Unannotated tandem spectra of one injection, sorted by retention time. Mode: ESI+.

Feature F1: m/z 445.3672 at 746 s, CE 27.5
m/z (Th) = 68.0957, 83.0856, 91.9488, 92.9399, 139.0762, 144.0088, 301.0536, 332.2292, 352.2733, 445.3723
int = 39, 43, 75, 42, 100, 54, 49, 47, 49, 96

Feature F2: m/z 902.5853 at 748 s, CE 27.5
m/z (Th) = 86.0967, 91.9519, 146.9822, 341.3059, 469.2677, 491.2560, 629.5530, 651.5341, 775.5259, 834.5997
int = 30, 12, 54, 8, 2, 5, 10, 100, 34, 22

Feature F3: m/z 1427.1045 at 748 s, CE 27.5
m/z (Th) = 146.9820, 341.3052, 491.2531, 629.5480, 651.4263, 651.5349, 775.5293, 834.6021, 1218.1484, 1313.7223
int = 31, 9, 4, 8, 4, 100, 29, 15, 3, 3

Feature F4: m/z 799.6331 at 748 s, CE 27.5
m/z (Th) = 86.0967, 87.1001, 91.9507, 104.1072, 184.0740, 185.0775, 186.0783, 187.0810
int = 5, 1, 2, 1, 100, 21, 14, 1

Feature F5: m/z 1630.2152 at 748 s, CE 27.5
m/z (Th) = 146.9817, 184.0742, 528.3470, 635.5402, 651.5339, 652.5411, 759.5369, 775.5300, 818.6074, 834.6061
int = 34, 72, 15, 33, 100, 25, 52, 26, 22, 29

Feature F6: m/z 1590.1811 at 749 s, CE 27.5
m/z (Th) = 146.6594, 155.8817, 179.0682, 184.0739, 206.2893, 211.7503, 402.2060, 456.8505, 729.3300, 1198.8293
int = 3, 3, 3, 100, 3, 3, 4, 4, 4, 6

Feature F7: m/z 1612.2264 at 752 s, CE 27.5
m/z (Th) = 125.0004, 184.0740, 198.0900, 651.5413, 800.6265, 812.6223
int = 3, 100, 2, 2, 2, 2

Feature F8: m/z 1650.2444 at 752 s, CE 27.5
m/z (Th) = 125.0004, 184.0739, 185.0774, 198.0894, 652.5390, 812.6202, 813.6221, 838.6339, 1326.9288
int = 3, 100, 5, 2, 1, 1, 2, 2, 1

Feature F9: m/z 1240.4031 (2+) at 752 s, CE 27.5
m/z (Th) = 198.0890, 341.3057, 491.2549, 629.5526, 651.5344, 652.5377, 775.5278, 776.5312, 834.6006, 835.6047
int = 2, 6, 3, 7, 100, 28, 43, 14, 46, 16

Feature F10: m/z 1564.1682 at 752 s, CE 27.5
m/z (Th) = 124.9998, 184.0740, 263.6642, 448.2214, 581.8270, 620.5017, 775.5248, 812.6213, 1197.8010, 1198.7886
int = 2, 100, 1, 1, 1, 1, 1, 5, 2, 2

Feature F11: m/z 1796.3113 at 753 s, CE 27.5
m/z (Th) = 125.0002, 175.6120, 184.0741, 228.5932, 283.6120, 288.2108, 576.7787, 771.1974, 812.6269
int = 6, 2, 100, 2, 2, 2, 3, 3, 4

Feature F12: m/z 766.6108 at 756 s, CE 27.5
m/z (Th) = 86.0967, 125.0002, 184.0741
int = 3, 1, 100

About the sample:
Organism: Mus musculus
MS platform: Thermo Q Exactive Orbitrap
Sample: material: blood plasma; medium: linoleic acid-enriched diet; treatment: vehicle; sample source: Plasma; chromatography: Reversed phase; Thermo Acclaim C30 (150 x 2.1mm,3um); diet: LA
Dataset: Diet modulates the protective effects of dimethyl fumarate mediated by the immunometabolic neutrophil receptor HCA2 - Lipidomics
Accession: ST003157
